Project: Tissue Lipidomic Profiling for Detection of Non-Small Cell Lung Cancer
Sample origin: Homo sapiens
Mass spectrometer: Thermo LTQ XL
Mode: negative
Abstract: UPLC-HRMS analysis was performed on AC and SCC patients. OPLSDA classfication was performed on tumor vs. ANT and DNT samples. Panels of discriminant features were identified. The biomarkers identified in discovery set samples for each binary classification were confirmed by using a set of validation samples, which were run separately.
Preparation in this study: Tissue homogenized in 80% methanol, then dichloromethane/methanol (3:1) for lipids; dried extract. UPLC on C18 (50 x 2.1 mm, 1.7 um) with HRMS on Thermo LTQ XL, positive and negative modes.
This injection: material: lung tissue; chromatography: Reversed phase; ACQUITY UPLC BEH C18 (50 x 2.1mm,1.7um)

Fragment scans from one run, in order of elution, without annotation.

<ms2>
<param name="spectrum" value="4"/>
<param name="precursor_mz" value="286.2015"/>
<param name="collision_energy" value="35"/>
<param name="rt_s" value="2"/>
<mass>91.486 112.984 68.994 59.521 220.724 77.294 88.680 142.485 147.423 103.809 58.594 61.932</mass>
<ab>1000 773 496 496 448 422 414 409 396 391 377 344</ab>
</ms2>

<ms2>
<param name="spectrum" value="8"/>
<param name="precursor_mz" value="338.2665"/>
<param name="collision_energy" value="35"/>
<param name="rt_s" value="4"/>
<mass>112.985 91.484 68.994 276.416 119.366 70.752 114.788 135.371 187.429 60.694 164.236 80.601</mass>
<ab>1000 552 396 255 227 211 210 195 182 178 176 165</ab>
</ms2>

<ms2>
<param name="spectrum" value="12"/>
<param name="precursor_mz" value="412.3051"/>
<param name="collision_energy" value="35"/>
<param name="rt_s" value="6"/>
<mass>91.486 340.607 303.582 298.188 80.284 189.750 70.754 78.575 63.838 59.897 56.152</mass>
<ab>1000 328 316 313 297 292 274 267 256 249 247</ab>
</ms2>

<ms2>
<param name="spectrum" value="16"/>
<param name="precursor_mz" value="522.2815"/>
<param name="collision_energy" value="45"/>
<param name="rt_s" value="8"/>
<mass>258.851 379.007 78.002 122.862 78.019 52.000</mass>
<ab>1000 978 926 907 820 781</ab>
</ms2>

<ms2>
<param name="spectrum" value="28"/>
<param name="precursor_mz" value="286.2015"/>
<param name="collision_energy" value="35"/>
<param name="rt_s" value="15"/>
<mass>112.984 65.013 71.995 79.917</mass>
<ab>1000 593 338 317</ab>
</ms2>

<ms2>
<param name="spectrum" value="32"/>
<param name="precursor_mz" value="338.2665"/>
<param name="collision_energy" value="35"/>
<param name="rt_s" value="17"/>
<mass>112.985 68.994 286.732 243.891 58.915 58.897</mass>
<ab>1000 485 187 177 162 157</ab>
</ms2>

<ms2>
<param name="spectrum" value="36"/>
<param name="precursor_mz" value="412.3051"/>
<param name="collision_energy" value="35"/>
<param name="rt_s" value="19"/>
<mass>91.483 95.521 251.498 128.122 82.571 112.985 96.650</mass>
<ab>1000 348 339 321 313 310 272</ab>
</ms2>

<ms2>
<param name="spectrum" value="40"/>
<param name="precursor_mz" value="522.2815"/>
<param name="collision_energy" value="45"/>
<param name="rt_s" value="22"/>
<mass>310.768 335.068 74.965 104.061</mass>
<ab>1000 979 834 779</ab>
</ms2>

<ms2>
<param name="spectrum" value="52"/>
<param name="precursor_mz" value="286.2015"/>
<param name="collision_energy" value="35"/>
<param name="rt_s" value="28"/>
<mass>124.006 92.927 94.924 112.984 68.994 166.018 168.027 96.921 80.964 154.011 79.956 135.029 151.025</mass>
<ab>1000 493 399 121 65 49 45 34 32 31 27 26 24</ab>
</ms2>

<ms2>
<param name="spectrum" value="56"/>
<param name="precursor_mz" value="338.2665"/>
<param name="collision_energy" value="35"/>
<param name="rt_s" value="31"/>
<mass>92.927 94.924 112.984 89.023 128.034 124.006 146.982 118.049 168.027 68.994 132.029 102.956 315.278 278.101 146.045 87.007 74.023 96.921 114.055 72.008 118.149 56.893</mass>
<ab>1000 803 492 387 322 256 220 165 160 132 124 77 76 71 69 67 63 63 61 57 52 48</ab>
</ms2>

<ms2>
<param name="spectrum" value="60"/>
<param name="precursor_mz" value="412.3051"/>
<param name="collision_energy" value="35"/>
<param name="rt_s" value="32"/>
<mass>92.927 112.984 94.924 124.006 177.128 68.994 89.023 113.023 85.028 146.982 168.026 102.955 96.920 71.012 178.131 145.060 225.984 128.034 75.007 59.012 343.734 141.993 78.957 148.978 99.007 245.851 99.036 57.033</mass>
<ab>1000 639 562 433 380 368 317 252 202 160 118 106 98 96 88 85 76 71 67 65 63 62 61 60 60 57 50 39</ab>
</ms2>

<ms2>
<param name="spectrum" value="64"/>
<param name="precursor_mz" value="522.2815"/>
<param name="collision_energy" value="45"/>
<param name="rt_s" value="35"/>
<mass>92.927 124.006 94.924 112.984 68.994 89.023 168.027 102.955 96.921 177.127 146.982 152.995 108.900 128.034 454.410 71.012 174.833 126.002 116.035 127.854 122.002 118.049 146.046 100.087</mass>
<ab>1000 787 745 368 345 257 193 122 108 93 80 69 63 63 59 58 58 55 54 51 50 49 49 45</ab>
</ms2>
